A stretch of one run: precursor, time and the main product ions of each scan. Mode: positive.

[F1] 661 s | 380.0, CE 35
311.9	100

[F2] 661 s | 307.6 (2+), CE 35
130.2	100
131.2	4
179.1	14
242.8	29
269.6	44
270.3	7
275.7	62
298.5	72
299.3	17
355.1	91
356.1	13
357.1	5
381.1	7
409.0	8
484.1	59
485.0	12
538.1	11
539.0	5

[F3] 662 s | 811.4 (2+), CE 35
666.4	22
680.2	55
680.9	19
722.9	21
736.7	100
737.4	48
788.3	17
789.2	5
793.5	12
794.4	5
995.4	5
1065.5	4
1066.5	9
1164.5	11
1165.5	21
1166.5	4
1222.6	9

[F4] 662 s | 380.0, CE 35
311.9	100

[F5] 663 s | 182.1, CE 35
136.2	24
165.1	100

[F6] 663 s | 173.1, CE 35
59.3	23
113.3	19
114.2	29
116.4	13
117.3	31
127.1	66
128.2	26
130.3	25
131.2	43
132.1	97
143.4	30
145.3	60
149.3	13
150.0	14
150.9	10
155.2	100
156.2	67
164.2	76

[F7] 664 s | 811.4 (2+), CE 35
666.4	14
680.2	30
680.9	14
722.7	11
723.6	5
728.0	6
736.9	100
788.3	14
789.0	7
793.6	7
1066.5	7
1164.5	5
1165.5	15
1166.5	5
1222.6	5

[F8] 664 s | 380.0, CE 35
311.9	100

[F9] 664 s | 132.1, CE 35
86.2	100

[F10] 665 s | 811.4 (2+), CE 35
665.8	5
666.5	11
680.2	47
681.0	17
722.9	11
728.1	5
736.3	12
737.0	100
738.0	7
788.5	20
793.4	4
794.0	5
995.4	4
1066.5	9
1164.5	5
1165.5	18
1166.6	6
1222.6	10

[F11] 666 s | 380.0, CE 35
311.8	100

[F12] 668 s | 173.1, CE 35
59.4	20
95.3	11
114.2	20
117.2	34
127.2	62
129.2	14
130.2	15
131.3	30
132.2	68
141.2	9
143.0	21
145.1	66
150.3	25
152.6	10
155.1	100
156.2	43
164.1	59
164.9	10

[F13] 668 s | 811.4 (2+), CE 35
666.2	13
679.9	24
680.5	45
722.8	16
723.5	4
736.7	100
737.5	27
788.3	15
793.3	7
794.2	5
995.4	4
1065.4	5
1066.4	9
1164.5	8
1165.5	16
1166.5	6
1221.7	5
1222.5	7

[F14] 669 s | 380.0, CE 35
311.9	100

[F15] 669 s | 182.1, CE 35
136.2	27
165.2	100

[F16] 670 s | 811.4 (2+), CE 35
666.2	12
679.8	9
680.5	42
723.0	13
728.1	5
736.9	100
788.4	17
793.6	8
1066.5	5
1164.5	7
1165.5	14
1166.5	6
1222.6	6

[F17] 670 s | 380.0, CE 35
311.9	100

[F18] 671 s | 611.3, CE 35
195.0	13
196.1	8
237.2	6
366.2	15
367.2	11
369.2	8
370.2	12
397.2	37
398.2	88
399.3	98
436.3	6
437.2	14
438.1	14
448.1	15
449.2	70
450.3	100
579.2	49
593.2	6

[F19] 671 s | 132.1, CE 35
86.3	100

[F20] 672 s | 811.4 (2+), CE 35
666.1	19
667.0	4
679.7	9
680.5	61
722.9	18
728.0	10
736.8	100
737.5	35
788.5	28
793.5	11
1065.5	4
1066.5	10
1067.6	4
1164.5	10
1165.5	21
1166.5	9
1222.5	11

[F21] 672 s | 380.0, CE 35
311.9	100

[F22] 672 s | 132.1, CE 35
86.2	100

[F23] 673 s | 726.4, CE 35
437.9	23
474.7	27
523.4	11
548.0	34
554.2	12
563.1	31
594.6	39
597.6	35
628.2	12
666.2	100
717.8	95

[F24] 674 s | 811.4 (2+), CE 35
666.1	17
680.2	49
680.9	16
722.9	15
727.7	4
736.7	100
737.5	25
788.3	19
788.9	7
793.2	5
793.9	7
1065.4	6
1066.5	8
1164.6	10
1165.6	16
1166.6	5
1222.5	9

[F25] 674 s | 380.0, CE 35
311.9	100

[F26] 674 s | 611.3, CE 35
195.1	17
196.1	10
236.2	7
365.2	7
366.2	12
367.3	10
370.3	7
397.2	42
398.2	62
399.3	86
436.4	9
437.2	16
438.3	7
448.2	20
449.2	75
450.2	100
578.6	9
579.4	42

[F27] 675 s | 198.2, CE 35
69.3	27
81.3	31
83.3	68
86.2	15
93.3	31
95.2	50
97.3	57
100.3	17
107.2	44
111.3	25
114.4	29
121.3	41
128.3	19
135.3	16
152.2	16
163.3	17
180.1	100
181.0	33

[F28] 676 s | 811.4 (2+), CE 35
666.2	11
667.1	7
680.4	63
681.3	4
722.9	14
728.4	4
736.8	100
737.5	31
788.5	27
793.7	8
995.5	5
1066.4	7
1164.5	9
1165.5	16
1166.6	6
1221.7	5
1222.5	10

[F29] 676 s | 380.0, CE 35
311.4	13
312.0	100

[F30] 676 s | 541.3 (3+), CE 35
491.3	27
497.9	9
509.6	15
525.6	11
679.7	8
680.5	7
736.3	100
736.9	80

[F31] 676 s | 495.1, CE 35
289.1	33
301.1	25
303.3	30
314.9	34
323.1	38
347.1	100
362.9	26
364.0	27
375.1	24
383.3	42
397.3	36
402.2	24
404.9	56
431.9	20
435.4	20
449.1	59
452.1	56
476.9	76

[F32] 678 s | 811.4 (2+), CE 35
666.2	13
680.2	63
681.0	14
722.8	12
723.6	6
728.0	5
736.4	32
737.0	100
788.5	26
793.9	9
995.4	5
1065.4	6
1066.5	9
1164.5	9
1165.5	19
1166.7	7
1222.6	9

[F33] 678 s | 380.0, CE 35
312.0	100

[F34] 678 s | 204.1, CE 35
96.2	17
97.2	9
114.2	61
126.1	63
138.2	24
144.3	24
150.0	6
156.2	45
158.2	11
160.5	9
162.2	20
163.1	59
168.1	100
176.3	8
181.1	20
183.2	32
186.1	87
194.9	14

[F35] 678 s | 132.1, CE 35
86.2	100

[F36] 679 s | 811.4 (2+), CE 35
666.2	18
666.8	5
680.2	58
680.9	13
722.8	14
728.2	5
736.8	100
737.4	32
788.3	16
788.9	7
793.7	12
1065.4	5
1066.4	10
1164.5	10
1165.5	22
1166.6	6
1221.7	5
1222.6	8

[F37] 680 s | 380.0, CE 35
311.9	100

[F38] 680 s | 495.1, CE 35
183.3	16
275.3	16
303.5	15
319.1	24
328.9	20
346.2	38
366.0	23
375.5	27
392.0	21
405.1	26
414.1	23
415.3	15
420.8	21
423.4	23
432.2	48
445.9	16
449.1	57
477.2	100

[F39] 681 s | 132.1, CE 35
86.3	100

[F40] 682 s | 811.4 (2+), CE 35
665.8	5
666.4	17
680.2	51
681.0	12
722.7	12
728.1	5
736.7	100
737.4	33
788.5	22
793.2	7
793.9	7
1065.4	4
1066.5	7
1164.6	9
1165.5	21
1166.6	6
1222.5	7

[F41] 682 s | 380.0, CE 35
311.2	18
312.0	100

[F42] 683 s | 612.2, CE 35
195.1	11
196.2	9
366.2	11
367.2	11
370.2	12
397.2	37
398.3	84
399.3	79
400.2	33
438.2	23
439.2	11
448.3	18
449.3	73
450.2	100
451.2	57
579.3	38
580.4	30
593.8	10

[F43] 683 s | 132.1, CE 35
86.2	100

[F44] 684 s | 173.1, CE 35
59.3	17
97.2	8
99.3	11
114.7	8
117.2	24
127.2	35
128.2	13
130.3	17
131.1	27
132.2	64
141.1	7
143.3	11
145.2	47
150.2	21
152.6	19
155.1	100
156.3	69
164.1	56

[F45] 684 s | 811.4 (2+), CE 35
666.2	12
667.0	6
680.2	52
680.9	18
722.8	17
723.4	6
728.0	7
736.7	100
737.5	32
788.3	15
793.4	5
794.2	7
995.5	5
1065.6	5
1066.5	9
1164.5	8
1165.6	13
1222.5	9

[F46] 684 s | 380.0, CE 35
312.0	100

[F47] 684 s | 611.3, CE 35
195.1	15
196.3	5
236.3	6
366.2	10
367.2	8
368.2	7
370.2	6
397.2	31
398.2	67
399.2	78
437.2	8
438.3	11
448.2	16
449.3	69
450.3	100
578.3	5
579.3	41
593.3	7

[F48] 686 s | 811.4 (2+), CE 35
666.5	14
680.2	54
680.9	22
723.0	18
727.6	6
736.8	100
737.4	44
788.4	28
793.2	5
794.1	9
995.4	5
1065.4	5
1066.4	11
1164.4	7
1165.5	22
1166.6	8
1221.6	5
1222.5	9

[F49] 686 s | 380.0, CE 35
311.9	100

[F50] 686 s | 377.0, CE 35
308.0	28
309.1	100

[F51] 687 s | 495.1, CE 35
270.9	24
303.4	17
315.2	21
317.2	24
332.5	45
333.3	65
367.0	23
374.2	23
377.2	23
393.3	22
395.2	39
396.9	19
411.1	18
428.9	29
438.9	28
458.6	29
465.0	21
477.2	100

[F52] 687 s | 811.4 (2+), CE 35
666.2	12
679.9	14
680.5	39
722.9	12
736.9	100
788.5	15
793.6	8
1066.5	6
1164.5	7
1165.5	13
1166.5	4
1222.6	6

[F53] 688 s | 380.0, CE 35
311.4	16
312.0	100

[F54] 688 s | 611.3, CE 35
195.1	15
196.2	11
236.2	8
237.3	7
366.3	11
367.3	12
369.3	9
370.2	9
397.2	37
398.3	69
399.2	85
437.1	11
438.2	12
448.2	25
449.2	68
450.3	100
578.5	7
579.3	44

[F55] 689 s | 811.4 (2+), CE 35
665.7	6
666.5	16
680.2	54
680.9	18
722.8	16
723.5	6
727.7	4
736.7	100
737.4	36
788.5	28
793.1	5
794.0	9
1065.4	5
1066.5	10
1164.6	9
1165.5	19
1166.5	6
1222.6	10

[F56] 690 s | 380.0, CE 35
311.9	100

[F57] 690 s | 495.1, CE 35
212.9	27
231.4	26
237.3	24
307.2	31
315.2	44
321.2	56
332.1	55
333.3	30
339.5	24
347.3	32
362.8	45
364.3	60
374.7	33
377.0	67
394.3	39
404.4	50
476.4	27
477.4	100

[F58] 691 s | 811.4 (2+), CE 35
666.2	18
680.2	63
680.9	17
722.9	16
727.7	5
728.5	5
736.7	100
737.4	41
788.5	22
793.9	9
1065.5	4
1066.5	10
1164.5	10
1165.5	21
1166.6	6
1221.6	4
1222.6	9

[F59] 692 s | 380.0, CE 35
312.0	100

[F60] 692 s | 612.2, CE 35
195.2	23
196.1	16
367.2	16
368.3	9
369.3	8
397.2	23
398.3	62
399.2	82
400.3	23
437.3	23
438.3	9
448.4	16
449.3	67
450.2	100
451.2	62
575.3	7
579.4	39
580.3	27

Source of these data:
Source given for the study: Spinacia oleracea
Acquired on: LTQ-FT (Thermo Fisher Scientific)
Sample: cultivar: Kurohaminstarland; tissue: leaf; organism: Spinacia oleracea
Project: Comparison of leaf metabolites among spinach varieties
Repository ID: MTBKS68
